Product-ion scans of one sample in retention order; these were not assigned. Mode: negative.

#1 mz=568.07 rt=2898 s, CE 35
ms2 = [(347.92, 1.000), (207.07, 0.195), (304.15, 0.098), (521.23, 0.069), (218.69, 0.063), (544.69, 0.060), (349.03, 0.050), (506.32, 0.049), (500.90, 0.042), (498.89, 0.035), (522.14, 0.032), (499.77, 0.027), (549.88, 0.024), (524.44, 0.023), (241.07, 0.022), (520.08, 0.021), (508.80, 0.018), (432.47, 0.017)]

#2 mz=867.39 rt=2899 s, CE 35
ms2 = [(661.17, 1.000), (662.27, 0.086), (668.11, 0.053), (823.03, 0.047), (710.00, 0.042), (643.25, 0.024), (619.23, 0.021), (506.93, 0.015), (524.92, 0.013), (822.33, 0.013), (820.89, 0.012), (710.94, 0.011)]

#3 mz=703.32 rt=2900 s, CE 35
ms2 = [(497.13, 1.000), (658.85, 0.318), (267.21, 0.260), (599.31, 0.173), (643.46, 0.146), (683.31, 0.143), (656.66, 0.128), (685.29, 0.124), (657.55, 0.123), (644.73, 0.117), (455.24, 0.113), (541.20, 0.095), (600.49, 0.090), (268.33, 0.081), (255.20, 0.075), (645.37, 0.073), (635.25, 0.068), (655.22, 0.068)]

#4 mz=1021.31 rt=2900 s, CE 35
ms2 = [(749.05, 1.000), (750.19, 0.438), (647.17, 0.418), (605.03, 0.382), (975.21, 0.336), (973.51, 0.234), (747.25, 0.224), (748.38, 0.220), (972.90, 0.217), (977.38, 0.169), (587.21, 0.160), (731.11, 0.153), (733.16, 0.147), (974.24, 0.118), (1001.30, 0.107), (729.08, 0.106), (629.17, 0.106), (648.12, 0.094)]

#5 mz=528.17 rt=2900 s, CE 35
ms2 = [(450.18, 1.000), (407.16, 0.645), (460.87, 0.411), (468.74, 0.337), (451.19, 0.258), (470.92, 0.148), (460.20, 0.124), (408.22, 0.123), (339.09, 0.101), (466.05, 0.099), (484.04, 0.088), (482.70, 0.088), (409.14, 0.080), (271.11, 0.078), (440.62, 0.070), (441.38, 0.069), (510.12, 0.069), (469.85, 0.062)]

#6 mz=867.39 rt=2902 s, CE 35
ms2 = [(661.22, 1.000), (822.90, 0.061), (668.12, 0.031), (662.34, 0.028), (710.07, 0.027), (643.17, 0.026), (619.34, 0.020)]

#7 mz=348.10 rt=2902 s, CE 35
ms2 = [(206.94, 1.000), (304.04, 0.984), (290.85, 0.255), (305.01, 0.191), (208.04, 0.120), (293.02, 0.050), (281.03, 0.028), (291.78, 0.023), (208.97, 0.020), (306.04, 0.020)]

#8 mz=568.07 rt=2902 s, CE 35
ms2 = [(347.75, 1.000), (207.02, 0.256), (304.14, 0.165), (521.91, 0.113), (508.58, 0.099), (348.91, 0.055), (506.40, 0.053), (522.91, 0.052), (500.42, 0.045), (325.20, 0.041), (548.46, 0.040), (525.16, 0.040), (218.96, 0.039), (520.36, 0.037), (501.05, 0.032), (544.93, 0.029), (507.23, 0.029), (484.74, 0.023)]

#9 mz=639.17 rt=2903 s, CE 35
ms2 = [(367.05, 1.000), (270.96, 0.867), (272.05, 0.108), (621.10, 0.107), (591.87, 0.070), (368.11, 0.066), (592.83, 0.050), (545.13, 0.041), (569.78, 0.039), (615.27, 0.034), (464.02, 0.034), (222.90, 0.029), (536.39, 0.029), (205.09, 0.025), (462.93, 0.022), (571.29, 0.021), (620.22, 0.019), (580.99, 0.019)]

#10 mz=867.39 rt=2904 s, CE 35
ms2 = [(661.19, 1.000), (822.85, 0.076), (619.28, 0.029), (643.19, 0.021), (668.07, 0.020), (662.29, 0.019), (709.95, 0.014)]

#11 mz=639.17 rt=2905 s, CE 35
ms2 = [(271.02, 1.000), (367.05, 0.847), (272.12, 0.244), (621.11, 0.133), (367.93, 0.093), (591.80, 0.072), (619.11, 0.059), (622.17, 0.053), (491.36, 0.048), (620.13, 0.048), (223.14, 0.045), (570.66, 0.032), (519.04, 0.031), (592.91, 0.030), (352.85, 0.028), (204.84, 0.027), (571.49, 0.023), (461.75, 0.020)]

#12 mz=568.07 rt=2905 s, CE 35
ms2 = [(347.84, 1.000), (206.91, 0.181), (303.99, 0.127), (500.83, 0.115), (525.22, 0.090), (545.77, 0.056), (545.06, 0.053), (218.82, 0.052), (522.04, 0.048), (508.53, 0.046), (348.80, 0.045), (522.90, 0.035), (510.78, 0.034), (524.32, 0.031), (467.19, 0.029), (551.10, 0.027), (433.10, 0.022), (521.11, 0.019)]

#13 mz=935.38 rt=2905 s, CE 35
ms2 = [(726.98, 1.000), (889.03, 0.766), (768.99, 0.404), (683.09, 0.333), (729.12, 0.302), (501.06, 0.230), (888.26, 0.220), (771.02, 0.137), (728.45, 0.130), (725.95, 0.107), (724.93, 0.101), (773.20, 0.095), (916.17, 0.076), (890.94, 0.072), (828.98, 0.064), (845.11, 0.054), (711.13, 0.051), (774.48, 0.050)]

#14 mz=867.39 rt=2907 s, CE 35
ms2 = [(661.20, 1.000), (822.87, 0.070), (662.37, 0.051), (643.22, 0.031), (619.36, 0.025), (668.06, 0.023), (710.01, 0.019)]

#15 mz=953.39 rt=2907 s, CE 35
ms2 = [(864.90, 1.000), (499.29, 0.711), (905.38, 0.655), (908.83, 0.619), (906.41, 0.541), (457.34, 0.255), (660.89, 0.199), (907.33, 0.157), (304.85, 0.114), (702.93, 0.110), (847.00, 0.095), (364.82, 0.095), (743.80, 0.087), (909.51, 0.073), (618.92, 0.071), (801.23, 0.066), (541.04, 0.066), (745.01, 0.065)]

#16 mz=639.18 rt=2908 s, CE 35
ms2 = [(270.98, 1.000), (367.06, 0.963), (368.09, 0.208), (593.37, 0.096), (620.99, 0.089), (591.63, 0.088), (272.02, 0.071), (619.18, 0.060), (592.53, 0.055), (353.93, 0.043), (578.34, 0.038), (465.17, 0.036), (570.68, 0.036), (620.04, 0.036), (295.11, 0.035), (621.62, 0.032), (544.98, 0.031), (594.21, 0.030)]

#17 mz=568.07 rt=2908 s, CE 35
ms2 = [(347.90, 1.000), (525.04, 0.274), (207.04, 0.230), (303.93, 0.166), (467.19, 0.079), (500.60, 0.068), (544.43, 0.063), (523.21, 0.050), (510.85, 0.042), (218.98, 0.040), (520.91, 0.039), (498.73, 0.038), (506.21, 0.036), (521.83, 0.033), (509.00, 0.032), (271.04, 0.031), (323.03, 0.029), (549.09, 0.027)]

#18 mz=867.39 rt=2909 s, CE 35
ms2 = [(661.18, 1.000), (822.82, 0.066), (619.23, 0.061), (662.30, 0.060), (668.12, 0.044), (710.02, 0.038), (643.29, 0.034), (506.93, 0.013), (711.11, 0.013), (821.17, 0.011), (524.85, 0.010)]

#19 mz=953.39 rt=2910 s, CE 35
ms2 = [(865.14, 1.000), (499.24, 0.721), (908.89, 0.665), (661.00, 0.308), (906.26, 0.306), (905.23, 0.280), (457.15, 0.269), (907.38, 0.195), (864.48, 0.163), (541.16, 0.137), (702.89, 0.128), (846.94, 0.090), (804.84, 0.079), (304.88, 0.072), (600.92, 0.071), (643.02, 0.070), (382.83, 0.068), (364.78, 0.065)]

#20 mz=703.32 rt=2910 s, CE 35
ms2 = [(455.10, 1.000), (599.09, 0.204), (659.04, 0.160), (497.32, 0.137), (267.11, 0.117), (456.15, 0.083), (658.17, 0.076), (655.15, 0.062), (656.02, 0.054), (657.00, 0.053), (644.76, 0.051), (460.73, 0.046), (600.52, 0.043), (660.02, 0.040), (633.69, 0.036), (255.05, 0.029), (621.15, 0.024), (643.70, 0.023)]

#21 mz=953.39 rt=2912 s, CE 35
ms2 = [(865.02, 1.000), (499.28, 0.939), (909.08, 0.489), (457.30, 0.334), (905.23, 0.292), (660.93, 0.283), (906.30, 0.216), (847.06, 0.179), (864.35, 0.157), (703.06, 0.151), (600.99, 0.130), (541.04, 0.124), (907.20, 0.120), (643.00, 0.100), (908.33, 0.091), (382.79, 0.088), (866.98, 0.080), (787.06, 0.074)]

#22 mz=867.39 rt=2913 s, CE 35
ms2 = [(661.26, 1.000), (668.04, 0.140), (619.25, 0.129), (709.97, 0.115), (662.35, 0.083), (643.18, 0.054), (524.79, 0.051), (823.12, 0.048), (711.04, 0.028), (669.05, 0.026), (822.34, 0.024), (507.07, 0.023), (703.16, 0.021), (465.11, 0.018), (821.22, 0.017), (601.20, 0.016), (847.12, 0.014), (625.70, 0.014)]

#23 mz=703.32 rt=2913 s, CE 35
ms2 = [(455.16, 1.000), (658.92, 0.263), (599.32, 0.252), (658.29, 0.132), (497.12, 0.113), (655.71, 0.109), (460.72, 0.085), (600.57, 0.084), (456.27, 0.070), (255.25, 0.070), (267.19, 0.064), (635.65, 0.058), (634.51, 0.056), (598.61, 0.048), (660.05, 0.042), (657.11, 0.041), (684.17, 0.035), (542.12, 0.033)]

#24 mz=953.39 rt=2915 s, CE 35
ms2 = [(864.97, 1.000), (499.30, 0.779), (909.19, 0.480), (661.06, 0.411), (905.23, 0.376), (906.33, 0.309), (457.26, 0.207), (907.40, 0.184), (908.42, 0.182), (771.26, 0.153), (702.97, 0.152), (787.05, 0.146), (933.11, 0.124), (364.49, 0.109), (865.61, 0.092), (600.53, 0.087), (823.09, 0.080), (304.93, 0.079)]

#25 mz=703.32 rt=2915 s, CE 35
ms2 = [(455.19, 1.000), (658.89, 0.417), (267.27, 0.242), (599.39, 0.186), (497.18, 0.167), (656.18, 0.089), (460.91, 0.085), (655.11, 0.081), (600.34, 0.073), (540.83, 0.072), (683.40, 0.069), (657.26, 0.061), (456.11, 0.061), (684.69, 0.058), (685.44, 0.054), (598.70, 0.052), (633.60, 0.044), (271.15, 0.036)]

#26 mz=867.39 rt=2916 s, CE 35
ms2 = [(661.24, 1.000), (668.06, 0.284), (709.94, 0.200), (619.26, 0.197), (822.95, 0.113), (662.22, 0.102), (507.00, 0.089), (524.84, 0.073), (669.18, 0.064), (711.03, 0.044), (643.27, 0.042), (821.00, 0.039), (601.13, 0.039), (847.24, 0.038), (595.00, 0.033), (820.22, 0.032), (822.08, 0.028), (819.22, 0.025)]

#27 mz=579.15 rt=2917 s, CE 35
ms2 = [(271.03, 1.000), (307.01, 0.650), (272.07, 0.136), (308.10, 0.095), (177.01, 0.021), (534.20, 0.020), (417.03, 0.018), (295.13, 0.016), (186.97, 0.013), (533.10, 0.012), (485.12, 0.012)]

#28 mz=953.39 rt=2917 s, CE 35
ms2 = [(865.02, 1.000), (908.82, 0.717), (499.20, 0.596), (661.28, 0.527), (905.15, 0.295), (729.05, 0.286), (771.18, 0.270), (907.28, 0.228), (906.26, 0.216), (457.28, 0.199), (703.03, 0.180), (933.51, 0.163), (660.67, 0.124), (642.99, 0.123), (804.78, 0.114), (890.92, 0.099), (846.78, 0.095), (601.20, 0.072)]

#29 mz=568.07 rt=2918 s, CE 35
ms2 = [(347.86, 1.000), (467.27, 0.517), (206.96, 0.193), (525.24, 0.188), (407.09, 0.150), (520.80, 0.121), (304.05, 0.120), (524.26, 0.081), (425.25, 0.076), (521.87, 0.073), (522.88, 0.071), (218.91, 0.058), (500.87, 0.054), (506.22, 0.051), (349.00, 0.043), (283.00, 0.031), (499.91, 0.029), (549.27, 0.025)]

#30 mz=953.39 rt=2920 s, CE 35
ms2 = [(661.24, 1.000), (864.98, 0.710), (771.22, 0.612), (499.21, 0.563), (909.04, 0.510), (906.56, 0.323), (729.16, 0.291), (457.28, 0.228), (891.22, 0.226), (907.47, 0.224), (872.90, 0.176), (660.55, 0.159), (933.03, 0.151), (910.23, 0.135), (643.11, 0.130), (905.49, 0.115), (934.25, 0.110), (703.21, 0.103)]

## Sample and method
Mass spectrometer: Thermo Scientific LTQ FT
